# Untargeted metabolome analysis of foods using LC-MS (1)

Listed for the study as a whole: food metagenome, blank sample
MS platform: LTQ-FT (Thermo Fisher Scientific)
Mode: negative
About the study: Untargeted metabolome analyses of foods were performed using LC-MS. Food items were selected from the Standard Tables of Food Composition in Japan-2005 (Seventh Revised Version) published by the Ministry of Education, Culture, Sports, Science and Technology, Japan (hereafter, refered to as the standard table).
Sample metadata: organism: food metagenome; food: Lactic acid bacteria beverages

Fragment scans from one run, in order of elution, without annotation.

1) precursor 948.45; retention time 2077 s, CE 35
<mz>612.40 767.44 768.60 769.51 786.52 828.48 840.53 858.43 870.52 888.49 894.57 912.42 913.46 930.62</mz>
<rel_int>0.04 0.06 0.02 0.15 1.00 0.10 0.05 0.28 0.02 0.05 0.03 0.09 0.02 0.19</rel_int>

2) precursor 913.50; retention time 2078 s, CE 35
<mz>604.44 648.23 666.43 686.32 754.47 785.36 807.51 815.42 825.59 851.46 852.53 869.50 895.45 896.52</mz>
<rel_int>0.17 0.07 0.09 0.12 0.06 0.06 0.28 0.30 0.14 0.54 0.07 1.00 0.51 0.12</rel_int>

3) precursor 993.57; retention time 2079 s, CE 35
<mz>411.38 438.35 778.65 847.49 849.86 865.70 945.55 946.72 957.57 963.67 975.56 976.65</mz>
<rel_int>0.02 0.01 0.02 0.02 0.01 0.02 0.14 0.02 0.03 1.00 0.36 0.02</rel_int>

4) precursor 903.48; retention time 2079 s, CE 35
<mz>785.50 797.60 815.48 829.60 841.55 859.43 873.51 885.47</mz>
<rel_int>0.01 0.02 0.23 0.05 0.04 1.00 0.06 0.03</rel_int>

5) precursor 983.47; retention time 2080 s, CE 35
<mz>781.33 797.44 798.49 799.51 841.64 885.38 892.25 920.34 921.50 938.52 939.50 964.58 965.51 966.50</mz>
<rel_int>0.06 0.02 0.02 0.03 0.04 0.07 0.01 0.02 0.02 0.04 0.02 0.06 1.00 0.02</rel_int>

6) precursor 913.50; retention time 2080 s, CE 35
<mz>604.39 648.32 807.51 808.51 816.40 825.58 826.63 851.49 852.49 869.53 870.50 895.51 896.49 897.66</mz>
<rel_int>0.19 0.11 0.25 0.23 0.29 0.14 0.11 0.62 0.64 1.00 0.82 0.58 0.53 0.13</rel_int>

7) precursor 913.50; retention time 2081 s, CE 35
<mz>507.40 604.38 648.27 666.33 686.42 754.54 807.52 815.47 825.60 851.50 852.56 869.49 895.45 896.50</mz>
<rel_int>0.07 0.12 0.06 0.07 0.11 0.06 0.26 0.30 0.10 0.59 0.05 1.00 0.52 0.13</rel_int>

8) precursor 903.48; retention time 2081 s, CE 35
<mz>797.43 815.49 829.56 841.54 859.49 873.54 885.48</mz>
<rel_int>0.02 0.19 0.04 0.04 1.00 0.06 0.03</rel_int>

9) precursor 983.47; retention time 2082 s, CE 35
<mz>781.49 798.44 799.45 841.59 885.42 921.53 938.59 939.54 947.37 965.45</mz>
<rel_int>0.05 0.03 0.05 0.03 0.04 0.02 0.02 0.02 0.01 1.00</rel_int>

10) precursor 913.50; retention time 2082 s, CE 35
<mz>604.36 605.49 666.43 798.56 807.47 808.49 816.40 825.43 851.48 852.49 869.46 870.52 895.50 896.50</mz>
<rel_int>0.14 0.10 0.09 0.10 0.22 0.21 0.20 0.12 0.62 0.54 1.00 0.64 0.51 0.53</rel_int>

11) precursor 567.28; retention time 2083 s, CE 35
<mz>196.11 209.29 210.23 220.09 238.09 243.28 253.24 267.10 309.30 327.21 351.22 369.27 385.23 387.20</mz>
<rel_int>0.03 0.03 0.01 0.05 0.05 0.01 0.32 0.02 0.03 0.49 0.14 0.32 0.04 1.00</rel_int>

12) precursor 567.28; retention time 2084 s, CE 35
<mz>209.20 220.19 238.16 243.20 253.21 267.29 285.39 309.37 327.25 351.23 369.29 385.33 387.33 549.21</mz>
<rel_int>0.03 0.07 0.04 0.02 0.22 0.01 0.02 0.02 0.43 0.12 0.30 0.03 1.00 0.02</rel_int>

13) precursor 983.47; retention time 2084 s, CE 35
<mz>781.38 798.45 799.48 841.45 885.52 920.57 921.54 938.46 939.51 947.52 965.46</mz>
<rel_int>0.04 0.02 0.03 0.02 0.04 0.01 0.02 0.04 0.01 0.02 1.00</rel_int>

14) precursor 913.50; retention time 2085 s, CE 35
<mz>605.30 687.43 798.36 807.60 808.53 816.34 826.51 851.45 852.52 869.54 870.53 895.51 896.52 897.56</mz>
<rel_int>0.10 0.11 0.12 0.12 0.23 0.28 0.12 0.32 0.58 0.58 1.00 0.31 0.53 0.11</rel_int>

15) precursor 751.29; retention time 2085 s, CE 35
<mz>329.26 340.27 341.34 430.45 469.25 470.43 480.62 481.38 524.33 525.39 653.29 654.42 733.42 734.44</mz>
<rel_int>0.06 0.37 0.20 0.04 0.06 0.04 0.10 0.06 0.92 0.76 1.00 0.84 0.07 0.05</rel_int>

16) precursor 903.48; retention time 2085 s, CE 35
<mz>786.56 797.46 815.54 816.48 829.48 830.51 841.55 842.55 859.49 860.53 873.52 874.58 885.49 886.53</mz>
<rel_int>0.01 0.02 0.19 0.14 0.04 0.02 0.04 0.04 1.00 0.56 0.06 0.03 0.05 0.03</rel_int>

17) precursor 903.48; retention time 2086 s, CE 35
<mz>771.49 797.48 815.54 816.47 829.52 830.51 841.51 842.45 859.51 860.56 873.51 874.52 885.46 886.54</mz>
<rel_int>0.01 0.01 0.19 0.11 0.05 0.03 0.04 0.03 1.00 0.53 0.05 0.03 0.04 0.03</rel_int>

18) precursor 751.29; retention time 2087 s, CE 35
<mz>329.19 340.31 341.28 429.38 469.35 470.43 480.39 487.42 524.28 525.38 653.32 654.32 733.42 734.36</mz>
<rel_int>0.06 0.33 0.09 0.04 0.08 0.04 0.09 0.05 0.85 0.52 1.00 0.52 0.05 0.04</rel_int>

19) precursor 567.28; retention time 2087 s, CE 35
<mz>209.21 220.13 238.01 243.10 253.27 267.28 327.29 351.19 369.25 385.28 387.24 477.11 488.57 507.39</mz>
<rel_int>0.02 0.04 0.02 0.02 0.24 0.02 0.66 0.07 0.36 0.02 1.00 0.01 0.01 0.01</rel_int>

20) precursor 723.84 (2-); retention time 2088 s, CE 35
<mz>368.25 386.32 553.12 574.20 582.87 583.51 595.09 615.94 625.05 633.91 634.57 803.41 845.56 1124.57</mz>
<rel_int>0.05 0.03 0.02 0.06 0.07 0.03 0.14 0.22 1.00 0.43 0.09 0.03 0.03 0.02</rel_int>

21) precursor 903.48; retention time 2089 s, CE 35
<mz>797.60 815.54 816.58 829.55 830.57 841.50 842.52 859.52 860.49 873.50 874.62 885.49 886.50</mz>
<rel_int>0.01 0.19 0.11 0.05 0.03 0.04 0.02 1.00 0.43 0.05 0.03 0.04 0.03</rel_int>

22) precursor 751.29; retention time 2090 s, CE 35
<mz>329.26 340.26 341.30 429.37 469.29 470.36 480.53 481.53 524.27 525.42 653.29 654.38 733.36 734.39</mz>
<rel_int>0.05 0.49 0.20 0.05 0.08 0.05 0.08 0.06 0.91 0.90 1.00 0.97 0.07 0.06</rel_int>

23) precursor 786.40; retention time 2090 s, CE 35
<mz>241.24 370.34 397.37 526.38 612.52 655.50 741.49 742.66 744.58 750.57 751.42 756.31 768.34 769.44</mz>
<rel_int>0.02 0.03 0.07 0.02 0.18 0.03 0.20 0.09 0.09 0.02 0.09 0.03 0.20 1.00</rel_int>

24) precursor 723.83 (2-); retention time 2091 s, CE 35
<mz>368.34 552.93 561.95 574.05 582.97 585.89 594.99 603.91 616.01 625.04 634.08 845.58 1106.52 1124.85</mz>
<rel_int>0.04 0.07 0.06 0.09 0.09 0.03 0.19 0.03 0.29 1.00 0.41 0.03 0.02 0.02</rel_int>

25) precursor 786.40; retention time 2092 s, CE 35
<mz>241.09 352.31 353.31 370.09 397.37 526.26 612.48 630.31 741.45 742.59 744.56 751.32 768.57 769.55</mz>
<rel_int>0.04 0.02 0.02 0.04 0.09 0.02 0.17 0.02 0.34 0.08 0.11 0.15 0.27 1.00</rel_int>

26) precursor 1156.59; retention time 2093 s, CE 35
<mz>913.62 993.58 1006.45 1036.63 1076.52 1077.68 1094.54 1095.85 1103.68 1120.59 1121.57 1122.65 1138.52 1139.55</mz>
<rel_int>0.05 0.04 0.03 0.02 0.03 0.04 0.10 0.02 0.03 0.17 0.37 0.02 1.00 0.40</rel_int>

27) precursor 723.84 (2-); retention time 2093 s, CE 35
<mz>386.30 562.03 574.00 582.84 594.98 595.62 604.12 615.83 616.49 625.04 633.86 634.48 845.41 1124.64</mz>
<rel_int>0.04 0.04 0.08 0.11 0.17 0.03 0.06 0.34 0.09 1.00 0.34 0.16 0.06 0.05</rel_int>

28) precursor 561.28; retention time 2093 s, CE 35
<mz>242.28 314.28 326.10 357.33 367.35 399.39 411.19 429.30 441.37 459.35 471.02 483.36 501.22 543.24</mz>
<rel_int>0.02 0.02 0.02 0.13 0.03 0.09 0.09 1.00 0.04 0.08 0.01 0.03 0.02 0.10</rel_int>

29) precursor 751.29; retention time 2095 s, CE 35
<mz>329.30 340.24 358.17 411.33 429.34 469.29 480.42 487.32 524.37 584.36 604.36 635.30 653.37 733.35</mz>
<rel_int>0.05 0.38 0.02 0.02 0.05 0.07 0.09 0.05 0.97 0.03 0.01 0.03 1.00 0.07</rel_int>

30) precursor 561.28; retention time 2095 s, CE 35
<mz>242.22 314.30 350.35 357.34 399.34 411.27 429.36 441.20 459.33 465.41 483.22 501.38 525.28 543.23</mz>
<rel_int>0.04 0.02 0.01 0.10 0.08 0.08 1.00 0.03 0.09 0.03 0.05 0.04 0.01 0.11</rel_int>

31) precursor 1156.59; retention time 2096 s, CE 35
<mz>913.58 993.55 1053.59 1074.71 1076.69 1077.64 1094.19 1094.90 1104.10 1112.57 1120.54 1121.63 1138.54 1139.65</mz>
<rel_int>0.04 0.02 0.02 0.02 0.03 0.04 0.05 0.07 0.03 0.04 0.16 0.41 1.00 0.37</rel_int>

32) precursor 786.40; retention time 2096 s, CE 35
<mz>240.96 397.27 483.38 526.24 612.41 655.44 741.48 742.46 744.44 751.50 756.25 767.70 768.61 769.49</mz>
<rel_int>0.06 0.08 0.05 0.07 0.14 0.05 0.39 0.14 0.07 0.09 0.05 0.06 0.35 1.00</rel_int>

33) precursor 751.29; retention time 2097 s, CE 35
<mz>329.31 340.22 358.32 411.26 429.36 469.37 480.44 487.28 524.29 584.47 635.26 653.32 660.75 733.36</mz>
<rel_int>0.06 0.32 0.02 0.02 0.03 0.06 0.08 0.03 0.91 0.02 0.02 1.00 0.02 0.07</rel_int>

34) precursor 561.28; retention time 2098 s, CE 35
<mz>242.18 314.32 357.28 367.46 399.31 411.28 429.42 441.35 459.30 470.91 483.31 501.47 543.40</mz>
<rel_int>0.03 0.03 0.12 0.03 0.08 0.08 1.00 0.03 0.09 0.02 0.02 0.03 0.10</rel_int>

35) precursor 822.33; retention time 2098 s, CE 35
<mz>340.31 469.41 521.36 551.48 565.49 569.56 595.38 724.38 778.43 791.02 799.40 800.15 804.51 806.48</mz>
<rel_int>0.16 0.02 0.03 0.06 0.06 0.02 1.00 0.97 0.02 0.04 0.08 0.06 0.04 0.05</rel_int>

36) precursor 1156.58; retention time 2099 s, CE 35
<mz>439.36 913.38 975.63 993.62 994.71 1051.45 1076.63 1077.59 1094.55 1112.65 1120.54 1121.54 1138.53 1139.67</mz>
<rel_int>0.02 0.04 0.02 0.05 0.02 0.02 0.02 0.05 0.02 0.02 0.15 0.37 1.00 0.25</rel_int>

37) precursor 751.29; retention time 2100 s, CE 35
<mz>329.19 340.24 429.30 469.35 480.41 487.35 524.33 584.47 604.33 635.42 652.67 653.33 661.80 733.38</mz>
<rel_int>0.08 0.34 0.06 0.09 0.12 0.04 1.00 0.04 0.03 0.02 0.09 0.92 0.01 0.11</rel_int>

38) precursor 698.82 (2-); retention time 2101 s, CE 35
<mz>438.36 441.28 616.80 617.48 632.41 633.08 672.25 681.15 682.00 690.04 920.48 921.52 941.46 942.47</mz>
<rel_int>0.13 0.08 0.09 0.04 0.09 0.06 0.06 0.94 0.07 1.00 0.11 0.10 0.20 0.04</rel_int>

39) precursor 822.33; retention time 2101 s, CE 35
<mz>340.50 469.23 521.36 551.42 565.25 577.39 595.37 724.33 777.40 790.48 799.73 800.37 804.27 805.04</mz>
<rel_int>0.05 0.03 0.07 0.05 0.06 0.03 0.85 1.00 0.04 0.04 0.07 0.03 0.03 0.03</rel_int>

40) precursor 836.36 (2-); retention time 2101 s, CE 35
<mz>290.25 626.43 637.43 655.39 656.50 669.10 682.09 690.89 691.53 703.96 814.53 818.22 1382.59 1383.59</mz>
<rel_int>0.08 0.07 0.11 0.19 0.10 0.08 0.09 1.00 0.06 0.11 0.10 0.10 0.62 0.12</rel_int>

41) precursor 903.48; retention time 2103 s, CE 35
<mz>543.41 575.42 624.56 771.53 786.51 797.36 815.59 829.56 841.53 859.51 873.60 885.50</mz>
<rel_int>0.01 0.01 0.02 0.03 0.01 0.01 0.25 0.06 0.07 1.00 0.07 0.06</rel_int>

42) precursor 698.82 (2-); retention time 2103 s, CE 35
<mz>438.29 441.27 576.19 617.12 632.60 654.20 672.24 681.13 689.91 690.54 920.45 938.52 941.48 942.54</mz>
<rel_int>0.18 0.10 0.05 0.06 0.15 0.04 0.06 1.00 0.92 0.14 0.08 0.05 0.19 0.04</rel_int>

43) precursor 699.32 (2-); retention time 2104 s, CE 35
<mz>438.33 441.35 576.29 616.97 632.59 681.19 681.97 690.04 691.01 920.55 921.62 941.45 942.46 959.42</mz>
<rel_int>0.07 0.04 0.02 0.03 0.06 0.44 0.08 1.00 0.03 0.04 0.02 0.07 0.04 0.02</rel_int>

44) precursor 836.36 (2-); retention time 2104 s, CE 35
<mz>290.14 604.44 637.46 655.51 656.46 669.05 690.92 691.53 704.06 814.45 827.49 999.62 1382.59 1383.53</mz>
<rel_int>0.04 0.05 0.04 0.10 0.04 0.10 1.00 0.03 0.08 0.11 0.06 0.09 0.48 0.13</rel_int>

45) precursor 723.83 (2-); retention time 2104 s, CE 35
<mz>386.31 553.00 562.10 582.84 583.56 595.08 603.86 616.10 625.07 626.06 634.12 635.02 714.95 1124.84</mz>
<rel_int>0.03 0.05 0.10 0.10 0.07 0.19 0.04 0.21 0.82 0.09 1.00 0.07 0.03 0.05</rel_int>

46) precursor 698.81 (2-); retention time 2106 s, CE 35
<mz>341.27 438.25 441.31 616.88 632.38 672.17 674.82 681.14 682.06 689.96 920.55 938.55 941.44 959.48</mz>
<rel_int>0.03 0.09 0.09 0.06 0.06 0.08 0.03 0.84 0.04 1.00 0.05 0.04 0.15 0.03</rel_int>

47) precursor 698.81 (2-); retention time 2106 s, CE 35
<mz>438.31 441.23 575.86 617.00 632.67 675.18 680.91 681.54 690.06 920.53 921.48 941.54 942.40 959.44</mz>
<rel_int>0.06 0.05 0.02 0.03 0.07 0.02 0.23 0.32 1.00 0.04 0.03 0.06 0.04 0.02</rel_int>

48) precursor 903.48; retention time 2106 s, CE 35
<mz>716.09 815.35 841.52 859.43 885.43</mz>
<rel_int>0.04 0.43 0.09 1.00 0.20</rel_int>

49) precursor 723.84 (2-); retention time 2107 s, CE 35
<mz>552.85 562.06 574.00 583.10 595.07 603.85 604.59 616.04 625.13 625.93 634.11 634.96 714.99 1124.49</mz>
<rel_int>0.05 0.14 0.03 0.16 0.12 0.04 0.03 0.26 0.85 0.03 1.00 0.04 0.04 0.04</rel_int>

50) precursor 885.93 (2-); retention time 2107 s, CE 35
<mz>540.58 662.10 722.15 765.78 786.85 795.95 807.58 836.62 841.41 854.48 867.47 868.44 876.23 1128.64</mz>
<rel_int>0.06 0.05 0.05 0.33 0.24 1.00 0.06 0.07 0.07 0.10 0.22 0.11 0.05 0.06</rel_int>

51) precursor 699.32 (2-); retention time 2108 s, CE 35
<mz>438.28 441.25 575.79 616.78 632.34 633.04 672.34 681.24 682.09 690.05 690.98 920.46 941.46 942.44</mz>
<rel_int>0.06 0.03 0.03 0.03 0.04 0.05 0.03 0.48 0.07 1.00 0.04 0.03 0.07 0.04</rel_int>

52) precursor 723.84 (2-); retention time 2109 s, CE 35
<mz>553.07 562.16 574.17 582.88 595.09 604.14 616.10 625.13 626.04 633.94 634.63 714.84 845.44 1124.68</mz>
<rel_int>0.07 0.19 0.06 0.14 0.19 0.11 0.26 1.00 0.11 0.88 0.37 0.04 0.05 0.06</rel_int>

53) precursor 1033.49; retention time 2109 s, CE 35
<mz>617.49 687.51 819.47 918.47 967.48 968.44 971.67 985.49 991.64 998.54 1003.63 1014.91 1015.54 1016.57</mz>
<rel_int>0.29 0.12 0.16 0.19 0.09 0.09 0.14 0.41 0.18 0.30 0.28 0.09 1.00 0.57</rel_int>

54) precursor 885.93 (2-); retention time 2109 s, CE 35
<mz>661.52 679.06 723.96 752.49 766.09 778.13 786.92 796.00 803.41 816.83 856.67 864.71 867.45 868.44</mz>
<rel_int>0.06 0.09 0.08 0.05 0.05 0.10 0.19 1.00 0.05 0.08 0.05 0.08 0.38 0.05</rel_int>

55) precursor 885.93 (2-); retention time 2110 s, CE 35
<mz>759.97 766.03 778.09 787.13 795.87 796.52 799.17 846.95 855.87 867.50 869.25 1460.66</mz>
<rel_int>0.02 0.41 0.02 0.10 1.00 0.06 0.02 0.01 0.01 0.03 0.01 0.01</rel_int>

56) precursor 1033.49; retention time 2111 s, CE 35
<mz>617.51 687.48 819.60 918.55 967.37 973.46 985.57 986.64 991.47 997.46 998.44 1003.56 1015.51 1016.58</mz>
<rel_int>0.24 0.14 0.11 0.09 0.07 0.05 0.37 0.08 0.16 0.06 0.36 0.16 1.00 0.51</rel_int>

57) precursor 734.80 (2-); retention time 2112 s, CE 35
<mz>573.08 586.92 596.16 635.85 644.87 645.53 685.95 1066.54 1146.68 1147.69 1192.63 1210.64 1211.69 1390.73</mz>
<rel_int>0.18 0.07 0.31 0.24 1.00 0.21 0.37 0.19 0.10 0.07 0.17 0.20 0.08 0.12</rel_int>

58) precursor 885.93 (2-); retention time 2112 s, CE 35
<mz>438.36 668.02 698.04 723.23 755.65 768.58 783.67 786.73 796.04 805.31 837.65 863.58 867.38 868.42</mz>
<rel_int>0.06 0.05 0.05 0.07 0.06 0.10 0.06 0.06 0.47 0.09 0.05 0.13 1.00 0.33</rel_int>

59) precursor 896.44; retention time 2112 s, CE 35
<mz>522.38 651.54 751.46 764.57 781.33 830.54 848.45 849.52 851.30 860.44 861.44 866.40 878.47 879.50</mz>
<rel_int>0.04 0.03 0.08 0.03 0.22 0.04 0.37 0.05 0.03 0.10 0.05 0.24 1.00 0.23</rel_int>

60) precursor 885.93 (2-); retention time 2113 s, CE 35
<mz>454.20 760.25 765.94 766.61 774.78 777.91 786.97 795.93 831.87 841.55 855.57 867.36 868.48 1567.87</mz>
<rel_int>0.03 0.04 0.33 0.05 0.05 0.05 0.10 1.00 0.03 0.04 0.05 0.05 0.06 0.04</rel_int>
